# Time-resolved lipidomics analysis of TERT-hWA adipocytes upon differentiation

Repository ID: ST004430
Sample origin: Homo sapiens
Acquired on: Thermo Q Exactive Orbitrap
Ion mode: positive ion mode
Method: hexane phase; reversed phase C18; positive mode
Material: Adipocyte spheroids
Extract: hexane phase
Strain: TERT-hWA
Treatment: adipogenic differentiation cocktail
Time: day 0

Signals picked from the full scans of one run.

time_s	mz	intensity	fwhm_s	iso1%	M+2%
599	385.3476	3.6e4	11	-	-
599	281.1366	3.5e4	62	-	-
599	431.2387	3.4e4	43	-	-
599	635.8799	2.9e4	19	-	-
601	271.0332	6.7e4	188	-	-
601	964.7865	4.8e4	185	-	-
601	555.3823	4.7e4	38	-	-
601	625.8504	3.7e4	43	-	-
601	283.2261	3.6e4	124	-	-
601	265.1427	3.4e4	46	-	-
601	271.1898	3.3e4	32	-	-
604	460.4735	5.7e4	19	-	-
604	447.3811	4.0e4	16	-	-
607	580.4948	8.3e4	11	-	-
607	360.3631	6.6e4	19	-	-
607	563.4875	4.9e4	32	-	-
607	324.2751	3.5e4	68	-	-
607	631.8099	3.4e4	30	-	-
607	259.2058	2.8e4	19	-	-
610	517.4265	1.7e5	38	34	-
610	692.4816	1.0e5	14	-	-
610	647.4238	9.2e4	24	40	-
610	896.7985	7.8e4	218	-	-
610	400.2336	3.5e4	59	-	-
610	330.3008	2.9e4	30	-	-
612	615.4295	7.1e4	11	-	-
612	268.1758	4.2e4	333	-	-
612	303.2899	3.8e4	207	-	-
612	482.2886	3.4e4	22	-	-
612	330.1702	3.3e4	35	-	-
612	787.8426	3.2e4	22	-	-
612	316.1757	3.1e4	54	-	-
615	294.2644	3.5e4	48	-	-
615	305.2527	3.4e4	19	-	-
618	569.4004	6.2e4	35	-	-
618	348.9906	5.8e4	196	-	-
618	288.9558	4.7e4	161	-	-
618	385.1542	4.3e4	172	-	-
618	332.0061	3.5e4	78	-	-
618	286.2746	3.4e4	89	-	-
620	531.4870	2.0e5	16	39	-
620	554.5631	2.0e5	19	39	-
620	836.5837	1.4e5	19	65	-
620	399.2507	4.3e4	129	-	-
620	332.8403	3.7e4	27	-	-
620	844.7934	3.1e4	35	-	-
623	554.4271	1.2e5	35	-	-
623	269.1364	7.6e4	268	-	-
623	514.8763	4.9e4	255	-	-
623	281.1654	4.1e4	78	-	-
623	306.1916	3.6e4	64	-	-
623	265.1802	3.4e4	78	-	-
626	672.4996	8.4e4	13	-	-
626	311.1470	6.9e4	228	-	-
626	341.1578	6.8e4	129	-	-
626	329.1577	6.4e4	177	-	-
626	267.1208	6.4e4	218	-	-
626	428.1996	5.7e4	373	-	-
626	337.2352	4.2e4	247	-	-
626	406.3296	3.9e4	185	-	-
626	336.2386	3.1e4	43	-	-
628	736.6095	1.7e5	19	53	-
628	392.3067	1.2e5	11	-	-
628	635.4449	1.2e5	13	-	-
628	700.5676	1.1e5	11	-	-
628	686.5523	1.1e5	11	-	-
628	714.5833	1.1e5	11	-	-
628	264.9287	6.0e4	346	-	-
628	261.2428	5.2e4	381	-	-
628	762.6253	4.9e4	11	-	-
628	325.1629	4.8e4	177	-	-
628	295.1157	4.5e4	108	-	-
628	323.1471	4.5e4	169	-	-
628	516.4270	4.5e4	19	-	-
628	369.1892	4.3e4	194	-	-
628	297.1314	4.2e4	19	-	-
628	375.0671	4.0e4	62	-	-
628	888.7668	4.0e4	24	-	-
628	414.3132	4.0e4	40	-	-
628	954.7567	3.8e4	24	-	-
628	381.1892	3.7e4	183	-	-
628	309.1678	3.6e4	21	-	-
628	338.3422	3.1e4	38	-	-
631	299.1106	1.7e5	303	-	-
631	337.2528	1.6e5	11	-	-
631	546.4871	1.0e5	11	-	-
631	589.3891	8.5e4	11	-	-
631	299.1471	6.1e4	172	-	-
631	269.0747	5.3e4	395	-	-
631	380.2801	5.2e4	164	-	-
631	283.1526	4.9e4	188	-	-
631	339.1420	4.6e4	156	-	-
631	377.3270	4.3e4	29	-	-
631	548.5055	4.2e4	29	-	-
631	452.3377	4.2e4	16	-	-
631	420.2600	4.0e4	100	-	-
631	390.2493	4.0e4	151	-	-
631	352.2483	3.8e4	161	-	-
631	319.2245	3.8e4	67	-	-
631	327.1785	3.8e4	167	-	-
631	348.2388	3.5e4	21	-	-
631	283.1157	3.5e4	59	-	-
631	439.8726	3.4e4	19	-	-
631	397.1839	3.2e4	24	-	-
631	470.2464	2.9e4	21	-	-
634	490.4266	2.0e5	16	44	-
634	520.4737	1.6e5	11	-	-
634	518.4578	1.2e5	16	-	-
634	285.1313	5.6e4	183	-	-
634	499.9055	5.5e4	303	-	-
634	293.1733	5.2e4	344	-	-
634	276.1811	4.0e4	124	-	-
634	257.1366	3.9e4	199	-	-
634	260.1498	3.8e4	177	-	-
634	309.1314	3.6e4	64	-	-
634	536.8790	3.6e4	54	-	-
634	404.2650	3.5e4	48	-	-
634	404.3014	3.3e4	64	-	-
634	326.2691	3.1e4	78	-	-
636	813.5079	6.3e4	24	-	-
636	350.9876	5.9e4	167	-	-
636	408.3113	4.7e4	167	-	-
636	252.9976	4.5e4	276	-	-
636	591.4015	3.9e4	62	-	-
636	325.1997	3.8e4	137	-	-
636	316.2488	3.7e4	24	-	-
636	366.2644	3.7e4	13	-	-
636	830.8092	3.7e4	172	-	-
636	297.1688	3.2e4	24	-	-
639	562.4841	1.6e5	13	-	-
639	567.4395	9.8e4	11	-	-
639	349.0606	5.7e4	191	-	-
639	391.1079	5.1e4	191	-	-
639	313.2358	4.8e4	180	-	-
639	545.4585	4.7e4	16	-	-
639	253.1424	4.0e4	226	-	-
639	533.4523	3.6e4	13	-	-
642	774.2529	2.0e5	19	-	-
642	775.2538	1.6e5	11	-	-
642	443.3350	4.0e4	48	-	-
642	408.9187	4.0e4	210	-	-
644	604.3813	2.0e5	14	-	-
644	293.1963	4.8e4	384	-	-
644	299.2585	4.6e4	199	-	-
647	777.5689	1.5e5	16	-	-
647	706.4944	8.6e4	16	-	-
647	997.5705	8.3e4	22	-	-
650	707.4926	1.7e5	16	-	-
650	648.4279	1.5e5	14	-	-
650	963.5884	1.2e5	19	-	-
650	957.3834	1.1e5	14	-	-
650	820.7796	7.8e4	43	-	-
650	763.5548	7.1e4	51	-	-
650	662.4438	6.0e4	11	-	-
650	400.9033	5.9e4	610	-	-
650	309.2832	5.5e4	49	-	-
650	336.2022	5.2e4	234	-	-
650	421.8891	5.2e4	196	-	-
650	388.2548	4.8e4	328	-	-
653	663.3624	1.8e5	14	-	-
653	708.5946	1.6e5	19	-	-
653	670.4101	1.1e5	14	-	-
653	749.5388	9.1e4	14	-	-
653	947.3553	7.9e4	14	-	-
653	393.2886	7.9e4	59	-	-
653	1070.7555	7.5e4	19	-	-
653	557.4461	6.8e4	148	-	-
653	819.5316	6.8e4	22	-	-
655	835.5240	8.1e4	22	73	-
655	304.8944	5.2e4	27	-	-
655	787.8429	5.1e4	49	-	-
658	668.6203	6.9e4	30	-	-
658	545.4575	6.3e4	25	-	-
658	830.8080	4.8e4	124	-	-
658	476.9060	4.4e4	129	-	-
661	849.6028	1.2e5	14	-	-
661	276.8787	5.5e4	126	-	-
661	258.1703	4.7e4	89	-	-
661	368.8719	4.6e4	100	-	-
661	348.8256	4.3e4	35	-	-
661	306.8520	3.6e4	49	-	-
663	258.2067	4.0e4	49	-	-
666	566.4794	1.1e5	11	-	-
666	571.4350	6.0e4	25	-	-
666	359.2542	4.5e4	129	-	-
666	292.8637	4.1e4	78	-	-
666	352.2335	3.8e4	57	-	-
666	327.3818	3.6e4	43	-	-
669	484.8012	3.6e4	46	-	-
669	312.2303	3.6e4	46	-	-
672	576.5573	5.0e4	16	-	-
672	377.3266	4.5e4	65	-	-
672	509.5046	3.8e4	19	-	-
672	1032.7738	3.7e4	73	-	-
674	518.5153	6.5e4	16	-	-
674	470.8126	5.2e4	121	-	-
674	278.2693	4.5e4	116	-	-
674	407.2824	3.8e4	43	-	-
674	257.0998	3.7e4	30	-	-
674	360.2376	3.4e4	38	-	-
